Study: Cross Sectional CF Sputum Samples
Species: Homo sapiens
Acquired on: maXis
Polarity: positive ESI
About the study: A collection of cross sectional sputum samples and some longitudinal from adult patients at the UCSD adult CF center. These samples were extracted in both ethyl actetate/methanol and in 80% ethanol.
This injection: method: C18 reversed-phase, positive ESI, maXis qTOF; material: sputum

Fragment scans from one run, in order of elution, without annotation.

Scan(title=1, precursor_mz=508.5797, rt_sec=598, mz_values=[124.0408,133.9850,134.9971,137.1303,147.1129,174.0454,176.0680,184.8909,186.1526,186.1852,186.8856,193.0446,200.8631,221.1376,233.0291,242.2805,242.8470,270.3301,282.3080,299.2139,363.7938,371.1522,443.3429,444.1255,452.2477,466.2330,485.5514,508.5818], intensity_values=[9,9,14,12,12,12,13,10,10,12,12,9,9,13,15,10,8,9,8,11,11,9,10,8,12,9,9,100])

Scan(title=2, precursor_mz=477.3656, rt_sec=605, mz_values=[102.0890,117.0658,132.9974,149.1306,158.9639,160.0334,182.8987,184.8921,184.9774,196.8638,200.9486,228.2337,235.0057,242.2805,242.8459,246.3009,256.2607,256.2962,256.9204,273.1417,277.0785,285.2884,306.1689,361.1030,391.1255,410.4373,452.4845,475.2904], intensity_values=[29,33,26,37,36,37,26,34,27,33,24,61,41,31,33,33,100,40,33,27,24,29,36,29,27,26,25,37])

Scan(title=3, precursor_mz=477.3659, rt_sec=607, mz_values=[111.0918,112.8735,135.0503,156.9853,158.0156,159.9632,163.0046,184.8888,187.8927,196.8696,211.2041,216.1848,228.2296,230.9885,238.2535,242.2807,256.2636,276.0375,284.3025,286.9768,337.1092,359.1870,375.2886,423.3282,424.4742,450.4998,462.1860,475.2953], intensity_values=[49,24,41,40,23,31,33,53,27,23,37,26,39,24,34,24,100,27,33,27,32,25,32,29,27,32,27,26])

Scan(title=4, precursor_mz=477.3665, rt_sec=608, mz_values=[80.9482,85.1012,107.9670,124.0852,135.0009,156.0775,165.9287,170.9075,173.1315,176.0602,184.8910,190.0268,197.0872,216.9190,226.9518,228.2413,243.0827,251.0471,256.2598,272.0916,282.8161,284.2957,296.8976,299.8920,311.2996,337.1118,345.0796,475.3558], intensity_values=[56,54,49,60,74,62,76,68,67,64,94,65,54,93,51,62,40,48,100,66,53,45,40,56,47,51,49,52])

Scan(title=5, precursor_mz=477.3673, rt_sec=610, mz_values=[87.9771,102.0923,104.0986,116.1152,136.0921,140.9041,165.0722,184.8883,228.2297,256.2109,256.2622,284.2906,284.8058,303.1786,312.0411,316.9660,325.1476,326.3501,334.7341,342.9637,346.3294,359.0933,363.1807,369.9897,398.9255,436.1818,457.7782,463.3926], intensity_values=[35,31,32,39,33,36,38,68,31,38,100,68,31,35,35,43,34,39,31,28,34,32,30,42,33,29,45,36])

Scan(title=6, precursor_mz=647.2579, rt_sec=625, mz_values=[142.9412,160.9759,162.9568,164.9210,168.0767,174.0565,175.0335,175.9525,226.9584,232.9060,233.0208,262.8595,272.0268,282.2823,282.8570,285.0310,333.1833,335.1747,343.9404,346.7879,353.9327,421.2867,423.8611,519.2786,587.5480,631.4179,644.4722,645.4907], intensity_values=[23,17,13,100,16,13,15,11,11,34,11,11,16,11,11,10,14,12,11,11,11,11,11,12,16,13,12,12])

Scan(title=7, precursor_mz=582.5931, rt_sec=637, mz_values=[80.9483,104.0115,128.0673,137.0818,147.0145,161.0792,164.9214,216.9195,229.2008,241.2612,252.8746,261.0897,270.0368,281.2935,282.2803,284.2815,285.8066,295.3008,298.1360,299.2595,299.3042,300.3060,301.2125,310.3090,335.9757,337.1062,522.5905,535.9626], intensity_values=[18,16,12,12,13,16,12,14,12,12,22,15,13,28,100,16,12,14,12,13,31,23,13,15,15,14,12,13])

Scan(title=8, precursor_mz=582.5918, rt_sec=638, mz_values=[80.9501,124.1009,128.9551,158.9658,159.1148,164.9211,166.9214,190.0189,206.8961,226.9543,246.1705,249.9747,254.9208,256.9083,264.9810,274.9952,281.2937,282.2804,282.3455,283.1176,283.2851,299.3037,299.7445,337.1024,375.2045,379.1966,537.5263,544.0789], intensity_values=[10,14,11,15,15,17,16,10,14,11,12,11,11,10,11,12,26,100,11,12,33,29,10,11,10,10,14,11])

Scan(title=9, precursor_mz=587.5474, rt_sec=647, mz_values=[80.9505,104.0051,107.9793,126.1016,132.9882,147.0042,147.9943,148.9389,158.9639,166.1027,180.8987,184.9801,186.1282,198.8575,216.0034,216.1933,242.9369,255.0502,255.1233,255.1804,268.8581,279.9548,281.8439,347.9916,389.1230,547.7700,585.4735,587.5504], intensity_values=[8,6,7,8,8,6,6,7,7,6,6,6,9,8,6,6,6,7,8,6,7,7,6,7,7,6,6,100])

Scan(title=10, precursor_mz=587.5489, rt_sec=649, mz_values=[80.9482,103.0102,104.0072,132.9907,134.0174,148.9610,158.9675,162.9981,164.9214,167.0419,184.8929,189.0280,198.8577,203.9072,216.9192,223.8748,226.9541,233.1113,252.8805,295.8916,327.1936,329.2067,329.9863,349.1537,390.3047,401.8328,571.7747,587.5480], intensity_values=[6,5,7,5,5,6,7,6,5,6,7,6,6,6,5,5,12,6,6,5,5,5,5,5,6,5,5,100])

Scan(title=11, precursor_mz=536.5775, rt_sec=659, mz_values=[48.0462,82.9445,85.1086,136.0944,162.9946,176.0685,177.0140,190.0161,193.9078,206.8934,242.8445,254.2832,257.2653,281.3007,282.2791,283.2810,284.2949,284.8092,301.3090,313.0252,315.1848,326.8920,341.2503,343.2141,356.9193,409.0983,477.4871,536.5762], intensity_values=[14,12,14,16,15,13,12,12,11,11,11,12,15,29,95,18,17,11,14,11,13,14,11,12,11,11,11,100])

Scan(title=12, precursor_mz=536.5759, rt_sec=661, mz_values=[90.9777,110.0780,134.0175,168.0352,174.0536,184.8885,191.0121,207.9524,216.9198,230.9888,268.2918,273.0470,281.2945,282.2797,283.2795,284.3109,296.1791,298.9771,299.3019,299.3624,299.9474,300.3144,324.3271,337.1168,367.0245,482.5371,520.5989,536.5729], intensity_values=[12,11,11,11,12,21,12,11,13,11,12,12,14,86,25,18,11,11,33,11,12,11,11,12,13,12,12,100])

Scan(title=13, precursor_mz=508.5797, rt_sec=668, mz_values=[87.9746,107.9647,148.9619,151.0373,158.9626,175.9596,176.0661,181.1953,186.9941,190.0209,191.0444,198.9554,206.8908,215.0138,216.9247,264.9864,265.9257,284.1744,284.2850,299.9705,324.9994,331.1492,339.1371,344.9126,352.8995,493.2024,506.5355,508.5741], intensity_values=[9,11,15,13,12,9,13,17,9,11,10,10,12,11,51,10,10,10,11,10,10,9,10,12,10,11,11,100])

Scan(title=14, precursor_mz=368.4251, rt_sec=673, mz_values=[90.9769,98.9197,133.1031,134.0221,148.0091,175.0595,176.0630,184.8939,184.9615,195.0915,195.9699,213.1121,223.9166,233.0204,233.0781,296.1449,299.1217,313.1727,324.3214,325.3190,326.3278,368.4232], intensity_values=[16,9,14,11,9,12,6,9,16,10,11,16,9,17,14,10,6,8,22,11,11,100])

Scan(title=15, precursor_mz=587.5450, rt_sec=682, mz_values=[82.9472,104.0090,105.0048,110.0548,132.9911,135.0029,158.0178,158.9630,161.8971,174.0479,183.1352,184.8907,198.8629,213.0189,226.9450,232.9651,247.9162,248.8844,253.9337,273.0298,282.2921,295.0981,300.0842,323.0351,441.3477,457.5513,585.5355,587.5482], intensity_values=[14,14,21,12,26,13,15,15,11,11,12,20,13,11,20,13,12,11,12,11,14,13,12,14,12,12,11,100])

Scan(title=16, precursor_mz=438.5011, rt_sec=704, mz_values=[74.8746,104.0090,120.9801,135.0028,136.0892,147.1199,153.0177,155.1596,158.9650,176.0650,184.8852,218.9139,224.1181,225.0774,228.2227,239.0636,253.1043,263.9551,269.1348,279.0172,284.2917,325.2287,337.1667,343.1833,370.3631,371.1669,391.3057,438.5004], intensity_values=[12,8,8,14,13,10,12,8,9,9,8,10,10,10,9,9,8,9,10,9,8,11,9,11,11,9,9,100])

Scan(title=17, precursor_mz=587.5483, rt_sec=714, mz_values=[120.9872,132.9886,147.0135,158.9664,171.9907,176.0685,190.1066,196.8643,200.9548,209.1238,216.9199,226.0039,226.9535,229.9538,240.9370,241.0759,242.9221,287.1625,323.0434,333.1432,335.9902,358.1974,368.9467,447.0515,455.3446,470.0795,535.0977,587.5479], intensity_values=[9,9,14,10,9,12,9,9,24,9,29,14,21,10,10,11,9,12,9,10,9,9,10,12,9,9,10,100])

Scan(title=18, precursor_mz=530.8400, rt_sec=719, mz_values=[130.0704,134.0175,158.9666,167.9296,190.0219,192.0630,198.8692,200.8560,200.9518,203.8875,208.8851,216.9228,226.9502,228.9539,269.0086,269.9843,284.8192,295.2698,298.0260,302.0650,315.9636,319.0184,325.2729,327.0033,419.1100,512.4962,527.4181,528.3938], intensity_values=[13,14,21,19,18,13,16,13,19,16,20,25,100,15,14,14,13,15,13,14,13,15,15,14,16,14,14,14])

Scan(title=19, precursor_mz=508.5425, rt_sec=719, mz_values=[75.9364,104.0093,105.0031,110.0697,112.0893,134.8957,135.0004,162.9946,176.0649,179.9725,186.1937,186.8860,195.9671,199.9892,206.9074,213.0892,245.9708,256.2653,282.3199,284.2875,285.2924,329.9360,406.2003,454.9583,505.3235,506.3538,506.5462,508.5442], intensity_values=[8,16,7,8,7,7,7,7,8,9,7,8,9,7,7,10,7,7,10,9,12,7,7,9,7,7,7,100])

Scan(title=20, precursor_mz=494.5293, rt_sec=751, mz_values=[80.9482,89.0596,107.9651,122.0301,158.9617,162.9971,163.0428,166.1286,170.1030,176.0642,184.8884,185.8927,186.8833,193.9935,195.9713,198.8579,242.8466,243.2504,251.0411,253.9218,256.2546,260.8679,270.2987,271.1516,320.9813,363.1767,424.2370,494.5279], intensity_values=[11,10,13,11,22,10,11,14,13,10,17,11,10,10,18,11,10,11,12,11,11,12,10,12,12,12,10,100])

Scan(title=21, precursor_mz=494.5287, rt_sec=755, mz_values=[90.9757,102.0881,104.0071,132.9791,162.9960,176.0630,184.8890,189.0524,190.0184,213.9777,226.9636,234.0316,242.2507,254.0544,268.3043,270.2452,270.2838,270.3101,295.0097,326.3416,349.2314,395.3949,453.1869,479.0946,491.5182,491.5667,492.4619,494.5271], intensity_values=[6,8,9,7,14,7,12,6,7,6,7,7,8,11,8,6,7,6,7,13,6,6,8,7,7,6,10,100])

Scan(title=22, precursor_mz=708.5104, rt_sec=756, mz_values=[87.0469,135.0065,162.9945,208.8849,216.9231,218.9167,254.9014,259.2936,281.8376,322.8786,349.7929,355.7818,397.9450,430.9452,439.2022,487.3013,495.2636,496.2736,551.3278,551.9473,552.3336,553.3420,607.3911,608.3947,609.3942,663.4512,664.4510,665.4573], intensity_values=[12,11,11,12,22,17,11,11,11,13,11,11,12,11,19,11,95,44,89,12,31,11,100,47,13,88,27,34])

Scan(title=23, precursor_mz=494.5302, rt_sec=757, mz_values=[83.0851,97.1012,104.0113,128.9775,134.0235,136.0084,147.0143,148.9343,160.0412,162.0543,165.9236,168.9925,177.1143,184.8892,186.8804,201.0418,233.0203,242.2466,242.8381,255.2792,263.9591,270.2770,270.3174,284.2924,393.3149,423.1892,452.2356,494.5305], intensity_values=[7,14,6,6,7,9,6,6,7,6,8,6,6,6,7,6,6,14,6,6,6,10,7,6,7,7,7,100])

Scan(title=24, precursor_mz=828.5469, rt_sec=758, mz_values=[76.9009,107.0603,124.0856,125.0888,146.9807,162.1036,162.8348,163.1015,164.1012,165.1132,166.0972,167.0778,167.0983,169.1193,184.0678,190.0216,197.0763,206.8914,216.9223,226.9536,259.9794,266.8481,274.8785,334.8287,390.7884,395.7990,420.8818,504.3610], intensity_values=[6,6,29,6,5,6,6,8,6,41,100,12,10,8,6,6,6,7,10,9,7,6,5,6,6,6,9,6])

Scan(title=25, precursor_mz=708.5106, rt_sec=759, mz_values=[106.9470,158.9717,184.0723,216.9236,250.3044,291.0389,339.2002,407.0619,439.2026,451.9355,495.2659,496.2659,497.2806,551.3253,552.3293,554.3244,572.5260,593.2392,607.3304,607.3895,608.3940,608.4790,609.3998,640.5052,663.4515,663.5631,664.4595,665.4592], intensity_values=[5,5,5,13,6,6,5,6,7,5,63,17,6,98,31,5,6,5,5,100,28,7,7,5,70,7,38,11])

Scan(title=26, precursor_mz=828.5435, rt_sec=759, mz_values=[51.9473,124.0893,125.0764,138.1076,148.0940,163.0990,164.1180,165.1111,166.0983,167.1000,167.1524,168.1095,168.1511,184.0730,216.9203,226.9496,260.9993,294.9453,330.2499,359.9258,371.1603,400.8411,418.8411,422.8744,444.2099,512.9864,516.0029,702.4139], intensity_values=[5,13,7,5,5,9,4,15,100,9,5,6,4,8,15,9,5,5,4,5,4,5,4,5,4,5,4,5])

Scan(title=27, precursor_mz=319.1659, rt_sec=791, mz_values=[100.0696,107.0609,134.0726,135.0596,144.0669,154.0822,170.0951,184.0891,194.0958,209.0947,210.0876,211.0972,212.1067,213.1131,217.0918,226.2127,236.1074,237.1127,239.1749,256.0833,258.1936,262.1310,263.1135,263.1555,278.0989,278.1383,280.1447,319.1664], intensity_values=[8,11,8,8,12,8,8,8,9,7,8,8,8,34,11,9,7,43,7,7,8,8,7,10,9,25,9,100])

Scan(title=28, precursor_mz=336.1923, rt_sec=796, mz_values=[77.0403,79.9781,86.9448,103.1029,124.0875,125.0727,146.0997,147.0913,148.0843,172.0838,185.1424,188.1215,198.0679,211.0885,213.1146,214.0970,214.1360,215.0900,230.1432,254.1442,255.1239,271.9375,272.8791,277.1118,296.1514,297.1501,319.1679,336.1962], intensity_values=[14,15,13,14,27,12,15,15,13,26,12,14,13,14,16,20,12,14,29,34,25,15,17,15,100,12,28,27])

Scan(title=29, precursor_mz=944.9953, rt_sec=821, mz_values=[83.0198,101.0684,110.0716,120.0800,168.0402,168.9459,235.1461,253.9184,315.8482,316.0252,380.0441,428.3779,448.2283,496.2809,599.9492,633.5959,716.0845,743.4711,743.5741,749.6414,766.1025,770.6320,788.6099,794.4711,844.0240,874.1343,882.6595,944.9844], intensity_values=[42,48,36,43,39,39,44,33,33,37,38,53,33,50,33,40,32,35,44,39,39,33,41,43,36,36,57,100])

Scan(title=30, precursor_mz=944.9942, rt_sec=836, mz_values=[132.9904,162.0515,168.0451,209.0742,426.8029,475.0692,515.6092,560.8224,567.0869,608.8722,658.8201,664.7727,665.6956,731.0825,734.7313,791.1340,796.1799,799.8862,800.5723,805.9528,809.5347,816.7906,817.8875,826.7403,854.8279,870.4636,881.0466,944.9856], intensity_values=[49,56,48,43,46,52,38,52,41,39,33,41,38,44,37,35,36,33,56,34,38,44,35,58,42,52,35,100])
